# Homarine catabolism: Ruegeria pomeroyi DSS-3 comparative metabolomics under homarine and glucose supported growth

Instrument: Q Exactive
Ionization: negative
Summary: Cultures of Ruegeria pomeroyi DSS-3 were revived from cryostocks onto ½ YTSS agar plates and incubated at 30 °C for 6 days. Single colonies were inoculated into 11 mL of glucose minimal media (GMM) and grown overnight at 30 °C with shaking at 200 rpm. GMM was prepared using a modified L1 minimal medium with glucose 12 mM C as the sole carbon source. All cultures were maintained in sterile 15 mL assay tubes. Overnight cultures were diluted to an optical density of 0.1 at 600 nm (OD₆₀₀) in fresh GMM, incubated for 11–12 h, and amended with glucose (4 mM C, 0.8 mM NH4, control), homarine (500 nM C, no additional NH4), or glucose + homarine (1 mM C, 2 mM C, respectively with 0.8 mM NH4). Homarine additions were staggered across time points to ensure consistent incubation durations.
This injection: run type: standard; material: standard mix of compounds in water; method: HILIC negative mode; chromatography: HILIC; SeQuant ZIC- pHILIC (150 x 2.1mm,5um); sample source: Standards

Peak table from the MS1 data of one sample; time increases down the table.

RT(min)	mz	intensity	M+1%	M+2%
5.20	199.1699	1.4e5	-	-
5.22	61.0165	2.6e5	-	-
5.22	473.2829	1.7e5	-	-
5.23	61.0173	4.1e5	-	-
5.23	123.9475	1.9e5	-	-
5.25	197.0117	2.1e5	-	-
5.26	210.0590	1.9e5	-	-
5.26	61.9981	1.4e5	-	-
5.28	274.9898	3.2e5	-	-
5.28	203.0557	2.9e5	-	-
5.28	123.9001	2.1e5	-	-
5.30	214.0803	1.8e5	-	-
5.31	248.9733	1.5e5	-	-
5.32	136.0506	3.8e5	-	-
5.32	68.0130	3.3e5	-	-
5.32	110.0348	3.3e5	-	-
5.32	134.0350	3.1e5	-	-
5.32	124.0505	3.0e5	-	-
5.32	131.0352	2.7e5	-	-
5.32	150.0664	2.5e5	-	-
5.34	101.1173	3.3e5	-	-
5.34	100.9283	2.9e5	-	-
5.34	226.8921	2.1e5	-	-
5.35	101.2867	3.6e5	-	-
5.35	82.0286	3.5e5	-	-
5.35	148.0507	2.2e5	-	-
5.39	115.0752	2.3e5	-	-
5.39	293.1760	2.2e5	-	-
5.40	98.0235	1.9e5	-	-
5.40	61.1155	1.7e5	-	-
5.40	174.9540	1.6e5	-	-
5.42	235.9534	1.8e5	-	-
5.43	143.1068	2.0e5	-	-
5.45	336.3274	1.9e5	-	-
5.45	113.0539	1.8e5	-	-
5.46	173.9567	2.4e5	-	-
5.48	133.0509	4.3e5	-	-
5.48	105.0446	4.1e5	-	-
5.48	118.0399	3.3e5	-	-
5.49	171.0668	3.2e5	-	-
5.49	150.0663	2.9e5	-	-
5.49	112.9844	2.4e5	-	-
5.49	473.2829	1.4e5	-	-
5.49	91.0209	1.3e5	-	-
5.51	117.0545	1.5e5	-	-
5.51	84.0160	1.3e5	-	-
5.52	61.0168	3.0e5	-	-
5.52	100.7605	1.6e5	-	-
5.54	320.0111	1.2e5	-	-
5.56	239.1398	1.3e5	-	-
5.57	95.9749	1.5e5	-	-
5.59	77.9684	2.1e5	-	-
5.60	119.0338	1.3e5	-	-
5.60	154.0864	1.3e5	-	-
5.62	98.0235	1.9e5	-	-
5.62	214.0803	1.7e5	-	-
5.63	248.9732	1.2e5	-	-
5.65	171.0668	3.5e5	-	-
5.65	95.0239	2.5e5	-	-
5.66	163.0616	3.9e5	-	-
5.66	66.0085	2.4e5	-	-
5.66	161.0824	1.9e5	-	-
5.66	100.9285	1.7e5	-	-
5.66	61.0360	1.6e5	-	-
5.66	90.0085	1.5e5	-	-
5.66	226.8911	1.4e5	-	-
5.66	199.1698	1.4e5	-	-
5.66	135.0302	1.3e5	-	-
5.66	167.0569	1.1e5	-	-
5.68	235.9533	1.7e5	-	-
5.68	141.0004	1.3e5	-	-
5.68	203.0558	1.2e5	-	-
5.68	292.1920	8.4e4	-	-
5.71	147.0667	3.4e5	-	-
5.71	74.0235	1.5e5	-	-
5.71	227.2013	1.3e5	-	-
5.74	194.9393	1.2e5	-	-
5.74	195.9053	1.1e5	-	-
5.74	84.0160	8.2e4	-	-
5.75	99.0188	2.4e5	-	-
5.75	69.0082	2.2e5	-	-
5.75	84.0079	1.5e5	-	-
5.75	114.0184	1.3e5	-	-
5.75	473.2827	1.2e5	-	-
5.80	134.0349	4.2e5	-	-
5.80	148.0506	3.9e5	-	-
5.80	123.0553	3.3e5	-	-
5.80	65.9973	3.0e5	-	-
5.80	186.0778	2.8e5	-	-
5.80	107.0239	2.5e5	-	-
5.80	111.0553	2.4e5	-	-
5.80	138.0663	2.4e5	-	-
5.80	177.0774	2.4e5	-	-
5.80	135.0666	2.2e5	-	-
5.80	96.0556	2.2e5	-	-
5.80	134.0714	2.1e5	-	-
5.80	173.0824	2.1e5	-	-
5.80	97.0396	2.1e5	-	-
5.80	108.0192	1.8e5	-	-
5.80	125.0345	1.4e5	-	-
